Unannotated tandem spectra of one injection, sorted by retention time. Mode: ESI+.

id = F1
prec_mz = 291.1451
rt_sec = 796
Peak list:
	117.0639	100.0
	98.0508	85.5
	121.0264	79.0
	272.1370	74.2
	127.0611	69.3
	128.0577	67.7
	97.9844	66.1
	107.0548	62.9
	262.1277	59.7
	275.1690	58.0
	104.0545	54.8
	291.1425	48.4
	289.0837	46.7
	105.0235	43.5
	115.9560	43.5
	275.9710	43.5
	105.0849	41.9
	261.0932	41.9

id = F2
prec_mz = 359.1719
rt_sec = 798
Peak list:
	323.1999	100.0
	325.2037	77.4
	105.0525	76.5
	357.1626	70.4
	341.2111	67.8
	119.0798	60.8
	288.1109	49.5
	130.0705	47.8
	342.1006	45.2
	306.2299	44.3
	117.0695	43.5
	315.1982	43.5
	107.0881	42.6
	311.1836	42.6
	96.0465	41.7
	253.2410	40.9
	93.0619	40.0
	318.1920	40.0

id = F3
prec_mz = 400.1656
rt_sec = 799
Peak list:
	398.3400	100.0
	400.1651	13.0
	98.0927	12.7
	313.1244	8.3
	295.1134	7.8

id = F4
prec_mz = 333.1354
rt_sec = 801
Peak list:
	91.0496	100.0
	333.1364	39.5
	92.0513	16.1
	316.0553	4.2
	121.0572	3.7
	129.0683	3.7
	331.2204	3.5
	141.0645	3.4

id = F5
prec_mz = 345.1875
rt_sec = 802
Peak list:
	91.0490	100.0
	343.1791	80.0
	314.0846	70.4
	309.1884	56.3
	315.1208	50.4
	328.1478	47.4
	94.0568	43.0
	152.0125	42.2
	329.1925	38.5
	115.0540	37.0
	95.0790	36.3
	130.0712	36.3
	105.0783	35.5
	121.0308	34.1
	325.0997	33.3
	327.1168	32.6
	327.2245	32.6
	112.0952	31.9

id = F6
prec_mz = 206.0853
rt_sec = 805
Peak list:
	120.0405	100.0
	91.0491	49.7
	117.0540	46.3
	116.0492	30.1
	103.0517	21.1
	121.0441	21.1
	105.0652	19.1
	104.0436	18.0
	92.0461	16.6
	93.0303	16.6
	118.0549	14.6
	115.0521	14.1
	135.0247	13.5
	123.0706	13.2
	164.0369	12.4
	95.0558	12.1
	102.9220	12.1
	131.0414	12.1

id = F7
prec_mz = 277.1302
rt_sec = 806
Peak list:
	261.1187	100.0
	132.0820	27.1
	275.2204	27.1
	115.0584	26.5
	134.0681	23.0
	171.0332	21.4
	117.0698	18.9
	121.1038	17.9
	275.0962	16.8
	109.0590	15.8
	96.0430	14.3

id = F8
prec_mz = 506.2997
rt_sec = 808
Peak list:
	504.2822	100.0
	506.2930	91.9
	91.0477	87.5
	163.0769	75.9
	472.3337	44.2
	491.3014	44.2
	273.1044	34.7
	488.2294	32.2
	489.2674	32.2
	164.0956	31.2
	295.1509	30.7
	358.1413	30.2
	388.1164	30.2
	386.1154	29.2
	490.2127	27.1
	119.1036	26.6
	443.1225	26.6
	138.9913	25.6

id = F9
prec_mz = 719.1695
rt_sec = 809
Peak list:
	719.1712	100.0
	660.1552	29.0
	601.1432	24.9
	603.1519	17.3
	399.1568	16.9
	662.1559	16.4
	661.1378	16.3
	604.1268	7.5
	663.1426	6.9
	664.1474	6.0
	717.3278	5.3
	605.1486	4.8
	340.1782	4.5
	442.2479	4.4
	602.1425	4.4
	716.3229	4.4
	378.2012	4.1
	107.0844	4.0

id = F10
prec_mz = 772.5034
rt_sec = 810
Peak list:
	379.2464	100.0
	380.2515	24.3
	377.2319	20.7
	325.2176	18.2
	297.2212	17.3
	399.1713	14.4
	361.2352	13.5
	378.2321	9.6
	343.2263	7.5
	298.2206	5.4
	313.2141	5.4
	396.2682	5.3
	315.2237	4.2
	326.2167	3.8
	279.2091	3.6
	269.2138	3.4
	359.2139	3.1

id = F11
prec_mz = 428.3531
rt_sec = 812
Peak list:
	428.3487	100.0
	426.3275	16.2
	98.0918	8.0
	408.3213	6.4
	382.3089	5.3
	380.3320	4.3
	409.3170	2.6
	381.3336	1.8
	373.2273	1.2
	293.1548	1.1
	396.3120	1.0
	275.1777	1.0
	342.1857	1.0
	353.1562	1.0
	301.1007	1.0
	121.0636	0.9
	134.1010	0.9
	410.3563	0.9

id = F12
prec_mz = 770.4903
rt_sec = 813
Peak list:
	377.2322	100.0
	379.2478	65.9
	395.2170	29.8
	373.2361	29.0
	378.2372	28.0
	365.2088	20.0
	374.2368	18.8
	313.2169	18.7
	359.2160	16.8
	401.2305	14.6
	380.2498	13.8
	295.2044	13.4
	325.2148	13.2
	297.2179	12.6
	394.2552	11.8
	341.2097	10.0
	399.1955	9.4
	343.2247	9.1

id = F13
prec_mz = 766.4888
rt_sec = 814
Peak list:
	373.2353	100.0
	377.2327	67.0
	374.2408	35.4
	395.2193	23.8
	379.2419	20.0
	295.2060	16.2
	378.2382	9.6
	313.2201	8.5
	359.2239	7.8
	394.2547	7.6
	390.2640	5.4
	396.2226	5.1
	375.2285	4.6
	297.2171	3.9
	325.2196	3.7
	341.2063	3.6
	355.2135	3.5
	361.2382	3.5

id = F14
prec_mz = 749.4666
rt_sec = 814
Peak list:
	373.2371	100.0
	374.2397	33.1
	377.2375	21.8
	375.2449	13.7
	379.2386	11.2
	359.2153	9.5
	295.2064	7.3
	400.3548	6.9
	297.2162	6.4
	376.1819	5.9
	283.1610	5.6
	378.2447	5.3
	265.1526	5.1
	313.2200	4.5
	360.2314	4.1
	319.2088	3.5
	380.2365	3.5
	337.2167	3.1

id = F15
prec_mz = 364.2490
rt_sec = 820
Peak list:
	364.2448	100.0
	96.0395	35.0
	107.0763	3.9
	101.0537	3.0
	290.1093	2.7
	105.0620	2.4
	272.0839	2.3
	349.1536	1.8
	95.0776	1.8
	305.1277	1.7
	113.0279	1.6
	298.0973	1.6
	317.1411	1.6
	321.0625	1.6
	263.1765	1.4
	314.1850	1.4
	94.0653	1.4
	97.0424	1.4

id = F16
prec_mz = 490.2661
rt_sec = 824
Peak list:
	392.2951	100.0
	490.2686	96.1
	296.1477	41.0
	130.0395	40.5
	488.2624	38.8
	363.2443	34.9
	425.1761	29.1
	294.1363	22.4
	273.1929	19.4
	334.0950	18.8
	330.1252	18.0
	98.0874	17.5
	330.2507	16.9
	374.1873	16.9
	378.2422	16.6
	361.1676	16.1
	344.1581	15.8
	262.1559	15.2

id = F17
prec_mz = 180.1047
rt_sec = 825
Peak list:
	120.0421	100.0
	146.0557	31.1
	105.0694	27.6
	138.0549	27.2
	112.0341	25.0
	104.0534	24.4
	122.0557	20.2
	96.0445	17.6
	136.0368	16.7
	108.0333	13.1
	103.0465	12.8
	110.0836	12.8
	118.0641	12.5
	134.0998	12.2
	107.0641	11.9
	100.9801	8.7
	124.0389	7.7
	147.0548	7.4

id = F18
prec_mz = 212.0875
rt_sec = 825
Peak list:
	140.0466	100.0
	113.0375	40.3
	114.0280	20.4
	141.0499	18.5
	185.0669	14.0
	115.0516	13.0
	167.0625	13.0
	116.0438	7.1
	107.0873	7.0
	105.0682	6.0
	95.0817	5.9
	139.0407	4.7
	111.0950	4.1
	109.0937	3.9
	130.0640	3.9
	110.0546	3.9
	168.0593	3.9
	149.0347	3.8

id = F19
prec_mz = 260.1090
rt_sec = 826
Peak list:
	260.1103	100.0
	130.0607	32.2
	143.0772	13.2
	91.0483	7.8
	103.0496	5.6
	120.0435	5.1
	95.0789	4.4
	102.0324	4.3
	115.0487	4.3
	129.0649	4.2
	127.0878	4.1
	104.0412	3.7
	132.0368	3.7
	128.0590	3.5
	154.0720	3.5
	105.0653	3.4
	256.0710	3.4
	109.0617	3.2

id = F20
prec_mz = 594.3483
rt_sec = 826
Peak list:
	594.3471	100.0
	577.3055	50.6
	592.2939	46.4
	295.1467	40.7
	163.0742	30.6
	578.3141	30.1
	459.3037	22.8
	91.0532	22.1
	542.2900	15.8
	558.3038	14.8
	579.3454	13.6
	268.1373	13.2
	120.0447	12.9
	269.1895	12.7
	460.1837	12.5
	92.0506	12.0
	543.2733	12.0
	345.1876	11.8

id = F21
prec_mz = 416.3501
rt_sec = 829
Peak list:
	416.3505	100.0
	414.3312	18.8
	385.1506	8.4
	105.0688	7.7
	302.0958	4.3
	413.3170	2.8
	398.3338	2.8
	96.0805	2.5
	119.0885	2.4
	93.0649	2.1
	278.1235	1.8
	124.1099	1.5
	346.2609	1.5
	300.1258	1.5
	143.0803	1.5
	397.2508	1.4
	398.4385	1.4
	298.1179	1.3

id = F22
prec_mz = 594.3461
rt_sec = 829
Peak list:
	578.3158	100.0
	577.3185	87.8
	592.3269	86.4
	105.0687	72.0
	591.3430	65.5
	279.1499	61.9
	457.2611	61.2
	543.3327	59.7
	579.3364	56.2
	106.0684	50.4
	344.1053	48.2
	462.2578	46.8
	373.1400	40.3
	312.1274	39.6
	103.0636	38.1
	293.1622	38.1
	320.1089	38.1
	410.1515	38.1

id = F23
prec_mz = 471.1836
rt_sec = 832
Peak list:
	471.1836	100.0
	281.0959	13.5
	299.1071	9.1
	367.1362	7.3
	385.1446	6.1
	469.2686	2.4
	282.1157	1.8
	301.0977	1.5
	101.0605	1.5
	436.2262	1.3
	386.1434	1.3
	300.1084	1.3
	368.1474	1.2
	293.1275	1.2
	284.0655	1.1
	454.1722	1.0
	265.0768	1.0
	359.1785	0.9

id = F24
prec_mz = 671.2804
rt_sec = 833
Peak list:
	412.3226	100.0
	413.3225	58.2
	598.2408	54.4
	599.2469	53.3
	539.2456	44.5
	656.3801	29.0
	288.1730	28.7
	314.1028	23.8
	300.1608	22.1
	398.3296	21.9
	601.3335	21.6
	611.2394	21.6
	669.3105	21.0
	477.2391	18.3
	416.2168	16.7
	261.1476	16.4
	540.2380	16.4
	637.3214	16.4

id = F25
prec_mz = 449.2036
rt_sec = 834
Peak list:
	414.3466	100.0
	447.2685	86.8
	415.3284	51.3
	95.0425	34.9
	430.1242	34.9
	430.2085	34.9
	331.1898	34.4
	277.1389	33.3
	429.2278	32.3
	431.2323	29.6
	130.0688	28.6
	282.1156	28.0
	369.3974	27.0
	263.0956	26.5
	154.0574	25.9
	152.0261	25.4
	295.1003	24.9
	417.1294	24.3

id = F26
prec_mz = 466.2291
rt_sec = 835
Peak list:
	277.1313	100.0
	363.1649	99.3
	345.1555	95.3
	259.1148	62.6
	155.0761	41.5
	298.0836	34.4
	464.2640	23.4
	284.0729	21.9
	260.1211	21.6
	327.1330	17.8
	173.0897	17.2
	346.1604	14.7
	449.1900	14.2
	278.1325	11.7
	308.1352	11.6
	105.0614	11.4
	310.0793	11.4
	417.1800	10.5

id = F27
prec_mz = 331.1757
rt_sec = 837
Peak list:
	91.0484	100.0
	130.0770	75.3
	108.0332	70.4
	93.0681	67.9
	104.0792	65.4
	95.0103	62.9
	106.0519	62.9
	304.0861	59.3
	113.0634	58.0
	308.8939	55.5
	150.0409	53.1
	159.0927	53.1
	276.0765	53.1
	297.0653	53.1
	313.0875	51.8
	294.2522	50.6
	312.1628	50.6
	133.0238	48.1

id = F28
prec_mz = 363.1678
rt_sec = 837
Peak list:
	268.1316	100.0
	345.2176	56.1
	301.1436	54.7
	318.2107	45.3
	361.1717	43.9
	295.6797	39.6
	101.0166	34.5
	288.1201	34.5
	315.1716	33.8
	275.0155	32.4
	279.1124	31.7
	107.0839	30.9
	347.2544	30.9
	89.0331	28.8
	159.0832	28.8
	269.0824	28.8
	347.0971	28.8
	120.0885	26.6

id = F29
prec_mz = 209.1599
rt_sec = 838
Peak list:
	115.0513	100.0
	140.0514	37.1
	148.0743	29.1
	130.0624	28.8
	105.0649	27.5
	98.0032	26.2
	95.0814	23.0
	97.0339	22.4
	131.0573	21.7
	142.0692	20.1
	98.0588	18.5
	119.1223	18.2
	114.0312	17.6
	125.0148	16.9
	103.0655	16.0
	124.0674	15.3
	166.1186	15.3
	180.0543	14.7

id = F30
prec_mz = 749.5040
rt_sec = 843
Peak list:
	375.2530	100.0
	376.2557	26.1
	267.1739	24.3
	749.4963	7.8
	339.2300	7.6
	268.1763	7.4
	377.2540	4.5
	357.2389	3.4

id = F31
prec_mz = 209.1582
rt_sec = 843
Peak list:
	107.0825	100.0
	91.0506	92.4
	123.1129	46.2
	105.0690	42.2
	93.0667	40.5
	95.0792	33.1
	121.0910	28.0
	109.0958	27.8
	115.0525	22.5
	135.0805	14.8
	131.0883	14.6
	103.0529	14.1
	108.0881	13.3
	117.0687	11.4
	111.0468	10.6
	94.0663	10.3
	92.0543	9.1
	97.0384	7.7

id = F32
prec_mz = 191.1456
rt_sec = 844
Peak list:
	105.0666	100.0
	103.0542	57.0
	115.0522	48.8
	93.0685	40.5
	107.0552	34.0
	131.0794	33.3
	91.0568	29.0
	128.0573	28.0
	108.0563	19.8
	117.0689	17.0
	121.0697	16.7
	95.0631	14.0
	129.0793	11.7
	109.0807	11.2
	118.0724	7.0
	122.1012	6.5
	130.0708	6.5
	148.0774	6.0

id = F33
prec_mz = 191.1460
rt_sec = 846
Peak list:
	105.0739	100.0
	91.0507	66.3
	107.0783	45.9
	93.0663	40.8
	103.0487	37.5
	115.0549	26.6
	121.0582	24.5
	116.0807	23.4
	117.0659	23.4
	104.0893	18.2
	129.0820	17.1
	118.0685	16.8
	123.1110	16.3
	108.0808	15.5
	97.0615	14.1
	131.0979	13.6
	95.0454	13.3
	155.0696	13.0

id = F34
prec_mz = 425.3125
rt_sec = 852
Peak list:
	423.2662	100.0
	105.0607	99.2
	97.0625	58.6
	98.0914	57.8
	107.0906	52.4
	377.2625	48.5
	300.1220	46.1
	409.1266	45.3
	409.2866	44.5
	318.2201	43.8
	390.2150	39.9
	422.7610	37.5
	372.2650	35.9
	335.0718	35.2
	399.1914	35.2
	268.1427	34.4
	324.2874	33.6
	417.1953	33.6

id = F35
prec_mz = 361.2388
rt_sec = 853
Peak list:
	105.0620	100.0
	359.2099	100.0
	325.2271	80.6
	344.1903	46.3
	326.2226	44.4
	289.2116	43.1
	269.1817	38.8
	95.0863	36.9
	297.2003	36.2
	295.1812	34.4
	107.0890	32.5
	99.0813	30.6
	345.1328	28.7
	118.0647	28.1
	307.1567	28.1
	97.0071	26.9
	291.2761	26.9
	131.0763	25.6

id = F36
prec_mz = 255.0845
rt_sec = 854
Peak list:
	154.0665	100.0
	155.0640	83.5
	128.0514	54.1
	127.0513	31.5
	181.0794	28.5
	140.0477	27.6
	117.0559	23.2
	153.0503	21.4
	145.0621	20.3
	129.0574	19.5
	227.0764	18.7
	113.0382	11.3
	146.0617	10.1
	130.0641	9.7
	115.0478	9.4
	182.0773	9.3
	103.0537	8.1
	156.0583	7.7

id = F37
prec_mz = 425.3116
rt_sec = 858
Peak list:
	353.2589	100.0
	371.2785	71.2
	423.2235	71.2
	105.0648	62.1
	375.1711	59.5
	301.1094	56.7
	127.9864	55.8
	408.2874	54.9
	121.0398	52.2
	278.0898	50.4
	393.2256	47.7
	352.2546	46.8
	117.0672	45.9
	100.0733	44.1
	292.2045	44.1
	352.0878	42.3
	91.0470	41.4
	303.0662	41.4

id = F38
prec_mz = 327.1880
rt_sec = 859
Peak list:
	327.1852	100.0
	91.0495	23.1
	105.0666	2.5
	282.1424	2.2
	307.1297	1.9
	291.1564	1.8
	305.0372	1.7
	119.0867	1.6
	311.1514	1.5
	89.0391	1.5
	295.1572	1.4
	310.0890	1.4
	92.0594	1.3
	121.0652	1.3
	322.0982	1.3
	100.0722	1.3
	137.0865	1.2
	281.2307	1.2

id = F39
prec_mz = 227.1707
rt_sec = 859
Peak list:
	107.0823	100.0
	91.0498	75.3
	93.0660	56.1
	121.0916	43.8
	95.0774	33.4
	109.0958	30.3
	123.1171	29.8
	97.0283	28.1
	105.0693	20.8
	131.0805	18.8
	103.0545	14.8
	108.0885	11.4
	135.0856	11.4
	111.0847	10.4
	99.0457	9.7
	117.0691	9.5
	115.0635	9.2
	94.0625	9.1

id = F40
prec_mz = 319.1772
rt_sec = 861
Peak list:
	101.0562	100.0
	108.0532	10.2
	107.0469	7.4
	121.0775	7.4
	283.1871	7.4
	301.2055	7.4
	109.0965	6.7
	301.0910	5.6
	317.1229	4.4
	256.0859	3.9
	129.0840	3.7
	265.1374	3.6
	286.2273	3.6
	285.1240	3.5
	115.0563	3.4
	128.0508	3.4
	261.0654	3.4
	105.0729	3.3

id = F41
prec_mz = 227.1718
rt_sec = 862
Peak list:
	107.0813	100.0
	95.0808	66.3
	123.1153	55.8
	91.0501	53.5
	121.0959	50.1
	105.0685	37.1
	109.0966	35.5
	93.0660	33.5
	97.0257	30.1
	117.0692	17.8
	135.0796	17.0
	111.0528	13.9
	131.0816	13.3
	115.0540	12.6
	108.0831	12.0
	119.0834	11.6
	133.0945	10.8
	103.0540	10.2

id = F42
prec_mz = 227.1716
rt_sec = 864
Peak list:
	107.0826	100.0
	91.0496	54.4
	123.1143	45.2
	95.0819	35.7
	93.0639	34.2
	105.0690	32.5
	121.0904	29.0
	97.0248	26.5
	109.0982	23.4
	117.0701	16.1
	115.0518	13.8
	135.0816	12.9
	131.0874	12.9
	119.0838	10.0
	103.0544	9.8
	163.1462	8.5
	111.0692	7.3
	92.0504	6.4

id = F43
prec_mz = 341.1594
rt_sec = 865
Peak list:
	269.1905	100.0
	325.2167	64.4
	297.2220	33.3
	105.0679	16.6
	55.9497	10.5
	119.0803	8.6
	103.0471	8.0
	273.1837	7.4
	339.1345	7.1
	145.1050	6.9
	313.1504	6.7
	121.1010	6.4
	267.1642	6.4
	128.0750	6.2
	129.0604	6.0
	307.1883	5.8
	143.0793	5.7
	293.1727	5.2

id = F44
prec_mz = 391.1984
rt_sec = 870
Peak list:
	96.0419	100.0
	101.0577	18.7
	389.2477	15.5
	279.2249	9.9
	353.2527	7.9
	91.0490	7.2
	109.0896	6.8
	95.0811	6.6
	341.1493	6.1
	111.0719	5.5
	111.0227	5.0
	270.0833	5.0
	374.2446	5.0
	373.2438	4.9
	121.1073	4.7
	275.1563	4.6
	117.0656	4.5
	362.1163	4.4

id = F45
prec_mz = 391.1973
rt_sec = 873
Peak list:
	101.0549	100.0
	96.0410	32.5
	102.0613	8.3
	389.2399	8.0
	105.0526	7.5
	136.0495	7.3
	329.1809	6.9
	318.1919	5.6
	97.0951	5.5
	227.1181	5.5
	273.1238	5.4
	331.1772	5.2
	305.1262	5.0
	337.0777	5.0
	121.0481	4.7
	169.0685	4.7
	302.1745	4.7
	297.1781	4.6

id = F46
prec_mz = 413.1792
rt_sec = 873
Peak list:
	413.1779	100.0
	313.1264	20.5
	309.1306	11.1
	314.1314	1.9
	327.1346	1.8
	295.1184	1.7
	310.1325	1.5
	101.0564	0.8

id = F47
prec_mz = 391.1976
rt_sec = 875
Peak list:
	101.0573	100.0
	96.0366	6.7
	269.1219	6.5
	389.1878	6.2
	102.0606	5.9
	105.0718	5.7
	287.1469	4.8
	347.2008	4.0
	265.1806	3.6
	273.1347	3.6
	374.1923	3.6
	146.0705	3.5
	149.1057	3.5
	353.2516	3.5
	361.0152	3.4
	103.0579	3.3
	364.3269	3.1
	268.1609	3.0

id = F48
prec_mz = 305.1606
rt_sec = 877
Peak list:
	101.0593	100.0
	303.2166	46.1
	91.0493	33.2
	113.0576	30.3
	86.0535	28.1
	258.2967	27.0
	121.0587	26.4
	289.1799	26.4
	115.0571	25.3
	286.2045	25.3
	132.0653	23.0
	287.1684	23.0
	104.0449	21.9
	288.2389	21.9
	263.1770	21.4
	102.0598	19.1
	111.0730	19.1
	120.0808	19.1

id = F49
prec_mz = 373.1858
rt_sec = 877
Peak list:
	357.2054	100.0
	355.2689	83.1
	95.0808	82.3
	91.0496	65.4
	293.1948	56.9
	105.0642	56.1
	97.0245	55.4
	311.2092	46.9
	285.1204	45.4
	304.0764	44.6
	134.1053	40.0
	276.1242	36.9
	327.1944	36.9
	291.1842	35.4
	356.2878	35.4
	358.0326	35.4
	255.0823	34.6
	129.0552	32.3

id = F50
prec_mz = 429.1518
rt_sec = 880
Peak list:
	429.1529	100.0
	427.2407	7.9
	111.0905	7.6
	393.2604	7.3
	376.1440	5.6
	357.2008	5.5
	317.2214	5.3
	399.1593	5.2
	293.1599	5.1
	107.0807	5.0
	269.1724	5.0
	378.1771	4.8
	271.1486	4.6
	274.0705	4.5
	165.0838	4.4
	103.0498	4.2
	133.0685	4.2
	335.2442	4.2

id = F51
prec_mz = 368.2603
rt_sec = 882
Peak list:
	101.0574	100.0
	102.0596	24.2
	366.2058	19.8
	296.1382	15.4
	351.2362	15.0
	108.0682	10.8
	91.0462	10.1
	113.0212	10.1
	350.2585	9.6
	330.2120	8.7
	133.0665	8.5
	283.0569	8.3
	119.0876	8.1
	221.1744	8.1
	321.1440	8.1
	277.1584	8.0
	268.1224	7.8
	96.0358	7.4

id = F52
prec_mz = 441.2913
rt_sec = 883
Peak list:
	327.2324	100.0
	345.2421	42.3
	328.2336	26.6
	363.2521	8.9
	346.2433	4.8
	105.0699	3.8
	253.1979	3.2
	107.0825	3.2

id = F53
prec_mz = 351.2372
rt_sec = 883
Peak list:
	349.1863	100.0
	304.2163	66.7
	334.1259	63.1
	105.0708	51.8
	343.0994	50.0
	108.0337	45.6
	126.0533	39.5
	260.0701	38.6
	305.1267	38.6
	119.0450	37.7
	101.0484	36.8
	269.1644	36.8
	314.1081	36.8
	315.1999	36.8
	332.2323	36.8
	173.1003	35.1
	317.2281	34.2
	133.0994	33.3

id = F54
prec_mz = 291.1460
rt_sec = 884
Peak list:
	105.0680	100.0
	93.0650	84.2
	289.0882	62.9
	101.0548	57.3
	91.0463	56.2
	152.9943	53.9
	111.0758	50.6
	256.2029	49.4
	255.1859	48.3
	119.1035	42.7
	273.1335	42.7
	109.0971	41.6
	275.0882	40.5
	261.1936	38.2
	271.9855	32.6
	119.9038	27.0
	262.8369	25.8
	276.7937	25.8

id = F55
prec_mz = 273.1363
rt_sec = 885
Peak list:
	91.0498	100.0
	256.2625	72.6
	108.0972	65.8
	121.1031	64.4
	115.0532	61.6
	101.0200	60.3
	109.0745	60.3
	271.1046	60.3
	93.0646	56.2
	124.0337	56.2
	119.0523	41.1
	134.0580	41.1
	221.1641	38.4
	153.0293	37.0
	120.0846	34.2
	110.9792	28.8
	123.0800	19.2

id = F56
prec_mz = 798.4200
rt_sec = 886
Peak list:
	391.1957	100.0
	408.2234	41.0
	392.1997	36.7
	413.1765	32.0
	291.1416	25.7
	101.0571	23.5
	409.2270	16.6
	373.1859	8.6
	292.1488	8.5
	287.1470	8.0
	393.2013	6.2
	273.1332	5.5
	410.2331	3.4
	102.0602	3.2

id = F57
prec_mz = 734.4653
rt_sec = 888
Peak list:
	359.2211	100.0
	360.2233	29.8
	413.1783	23.8
	283.1617	13.2
	381.1980	12.8
	341.2106	8.5
	414.1795	8.5
	361.2289	8.0
	375.2118	7.1
	284.1749	6.3
	377.1609	6.2
	267.1732	5.5
	732.4318	5.5
	268.1766	4.8
	378.2758	4.7
	422.2234	4.4
	376.1319	4.4
	295.2008	4.2

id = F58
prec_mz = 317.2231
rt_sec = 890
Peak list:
	317.2204	100.0
	301.1890	37.8
	147.0931	13.7
	302.1868	3.6
	270.1007	2.9
	105.0708	2.9
	315.1642	2.9
	131.0654	2.2
	148.0933	2.2
	270.8490	2.2
	136.1192	1.8
	283.1868	1.7
	107.0670	1.7
	109.1125	1.6
	299.1157	1.6
	145.0363	1.6
	123.0723	1.5
	133.0651	1.5

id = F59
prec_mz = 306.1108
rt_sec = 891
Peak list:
	99.0200	100.0
	152.0587	72.0
	101.0578	37.1
	287.1540	32.3
	105.0722	31.9
	153.0480	29.7
	97.0120	27.6
	131.0639	22.8
	304.1417	22.8
	109.0778	22.4
	116.0535	20.7
	259.1664	20.7
	132.0374	19.8
	98.0077	19.4
	277.1996	19.0
	146.0644	17.7
	288.1732	17.7
	120.0379	15.9

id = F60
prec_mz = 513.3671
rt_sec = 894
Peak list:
	513.3651	100.0
	511.3286	12.1
	339.2276	8.2
	105.0651	4.8
	130.0596	4.7
	496.2827	4.3
	125.0661	4.1
	295.1941	4.1
	123.0733	3.8
	351.2202	3.6
	296.2040	3.5
	91.0512	3.4
	145.1315	3.4
	287.1998	3.4
	95.0819	3.2
	497.2837	3.1
	307.2130	3.0
	406.2904	2.9

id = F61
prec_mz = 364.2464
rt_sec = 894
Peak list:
	364.2481	100.0
	96.0425	40.8
	301.1995	5.9
	105.0637	5.6
	289.1901	5.1
	107.0717	4.8
	100.0738	4.3
	128.0656	4.1
	134.0607	4.1
	347.2136	3.9
	333.1229	3.9
	148.1361	3.7
	303.1302	3.5
	362.2191	3.4
	278.1167	3.2
	334.1803	3.2
	131.0522	3.1
	285.1811	3.0

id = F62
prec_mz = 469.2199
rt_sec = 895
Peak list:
	113.0604	100.0
	108.0457	60.8
	382.3398	48.8
	137.0463	40.8
	467.2386	38.0
	450.3102	36.8
	136.0425	35.6
	433.2917	34.4
	435.3112	33.2
	316.0977	32.8
	126.0508	28.8
	377.2810	27.2
	95.0578	26.4
	111.0394	26.0
	388.2164	26.0
	275.1580	24.8
	339.1780	24.0
	145.1046	23.2

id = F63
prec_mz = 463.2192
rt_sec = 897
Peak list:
	461.2635	100.0
	105.0667	42.7
	425.2635	40.8
	395.3008	32.7
	379.2639	26.9
	391.2032	26.5
	382.2796	24.6
	374.2840	24.2
	128.0656	23.5
	431.3199	23.5
	445.2744	23.5
	444.1536	22.7
	374.1424	21.1
	153.1070	20.8
	98.0918	20.4
	103.0565	20.0
	288.0799	19.6
	328.1993	19.6

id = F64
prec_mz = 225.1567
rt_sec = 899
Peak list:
	107.0791	100.0
	105.0693	61.6
	91.0494	45.2
	109.0924	30.3
	133.0700	27.0
	117.0697	25.8
	103.0497	25.7
	119.0831	23.7
	95.0812	19.4
	115.0516	18.3
	121.0975	13.2
	113.0941	11.9
	93.0664	11.3
	108.0855	10.0
	97.0665	9.8
	111.0739	8.8
	110.1055	8.6
	106.0734	7.4

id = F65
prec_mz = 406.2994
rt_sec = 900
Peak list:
	406.2963	100.0
	110.0580	38.7
	101.0584	3.4
	404.0970	3.2
	355.2507	2.4
	389.1629	2.3
	353.2577	2.0
	288.0816	2.0
	109.0621	2.0
	309.1084	1.9
	107.0929	1.7
	111.0446	1.7
	96.0736	1.6
	330.1007	1.6
	305.1018	1.5
	387.2556	1.5
	105.0829	1.5
	113.1430	1.5

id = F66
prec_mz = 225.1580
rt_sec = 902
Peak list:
	107.0763	100.0
	105.0681	83.1
	91.0500	48.0
	119.0802	31.1
	133.0670	28.9
	109.0704	27.4
	95.0545	20.7
	97.0598	17.5
	93.0658	16.9
	115.0504	16.9
	117.0714	16.6
	111.0698	13.9
	103.0525	12.4
	108.0828	11.1
	135.0806	9.9
	113.0944	9.8
	147.1108	9.1
	106.0704	8.7

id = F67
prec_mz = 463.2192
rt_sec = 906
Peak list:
	461.2216	100.0
	107.0769	81.9
	105.0673	75.6
	109.0981	69.4
	306.1248	53.1
	117.0730	51.9
	444.2986	45.0
	280.2375	43.8
	225.1466	42.5
	112.0185	36.3
	261.1107	36.3
	99.0794	35.6
	286.1417	35.0
	299.1912	35.0
	426.2757	33.8
	137.1050	33.1
	145.0692	31.9
	300.1476	31.2

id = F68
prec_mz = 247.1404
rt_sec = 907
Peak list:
	113.0105	100.0
	130.0463	91.5
	91.0515	68.3
	108.0963	51.2
	131.1101	50.0
	96.0796	47.6
	115.0435	40.2
	113.0903	18.3
	130.1551	18.3
	156.9344	17.1
	129.9490	12.2

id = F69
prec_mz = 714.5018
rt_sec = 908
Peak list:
	714.4914	100.0
	98.0925	1.4
	394.3191	1.0
	130.0325	0.8
	643.2684	0.7
	712.4200	0.6
	407.3023	0.6
	710.3812	0.6
	361.1548	0.5
	472.1552	0.5
	345.1346	0.5

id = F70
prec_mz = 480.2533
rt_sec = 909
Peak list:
	426.3014	100.0
	273.1319	92.2
	101.0549	54.2
	291.1456	51.7
	359.1699	43.2
	427.3069	37.8
	338.2541	21.1
	377.1752	20.9
	337.2626	18.4
	319.2474	16.5
	107.0955	15.4
	292.1429	15.3
	155.0682	15.0
	478.2892	14.8
	463.3278	14.4
	345.1241	13.3
	105.0783	10.1
	131.0818	9.0

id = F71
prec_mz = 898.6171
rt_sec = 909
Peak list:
	526.2339	100.0
	284.1984	79.4
	496.2303	77.3
	412.2912	76.3
	361.0598	56.7
	507.2700	51.6
	579.3416	49.5
	668.1865	47.4
	353.0748	46.4
	674.6680	45.4
	60.0298	44.3
	495.2197	44.3
	527.1578	44.3
	285.1930	42.3
	304.0858	42.3
	449.1721	42.3
	338.1447	40.2
	417.1404	40.2

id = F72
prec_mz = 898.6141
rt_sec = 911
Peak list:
	526.2449	100.0
	299.2123	60.7
	527.2628	47.7
	418.2786	46.7
	731.9799	44.8
	334.1085	43.9
	370.2963	42.1
	106.0659	40.2
	290.1148	40.2
	367.2196	39.3
	460.3321	39.3
	398.1871	38.3
	481.1657	38.3
	538.1635	38.3
	840.5480	38.3
	377.2411	37.4
	302.2229	36.5
	333.1974	35.5

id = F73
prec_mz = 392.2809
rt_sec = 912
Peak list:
	392.2790	100.0
	96.0409	34.5
	98.0951	10.8
	105.0716	2.9
	97.0455	2.3
	133.0975	2.2
	257.1071	2.1
	390.2538	2.0
	379.2841	1.9
	301.1125	1.9
	109.0237	1.8
	300.0611	1.6
	109.1116	1.4
	279.2187	1.3
	110.0537	1.1

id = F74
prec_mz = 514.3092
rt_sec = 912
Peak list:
	514.3090	100.0
	486.2747	13.5
	392.2930	4.9
	488.2807	4.8
	487.2859	3.6
	478.3251	3.2
	426.2583	3.0
	450.2986	2.3
	390.2835	1.6
	393.2951	1.4
	451.3099	1.2
	512.3492	1.1
	479.3421	1.0
	489.2612	1.0
	448.2694	0.8
	428.2594	0.8
	105.0696	0.7
	131.0863	0.6

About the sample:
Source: Bacteria (unidentified marine isolate)
Acquired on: micrOTOF-Q II
Study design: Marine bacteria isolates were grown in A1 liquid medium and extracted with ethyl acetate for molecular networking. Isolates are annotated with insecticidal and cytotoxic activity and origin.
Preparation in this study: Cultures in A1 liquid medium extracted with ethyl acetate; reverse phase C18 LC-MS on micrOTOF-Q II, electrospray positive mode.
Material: bacterial culture extract
Medium: A1 liquid medium
Method: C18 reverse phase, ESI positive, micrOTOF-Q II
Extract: ethyl acetate
Insecticidal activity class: C
Dataset: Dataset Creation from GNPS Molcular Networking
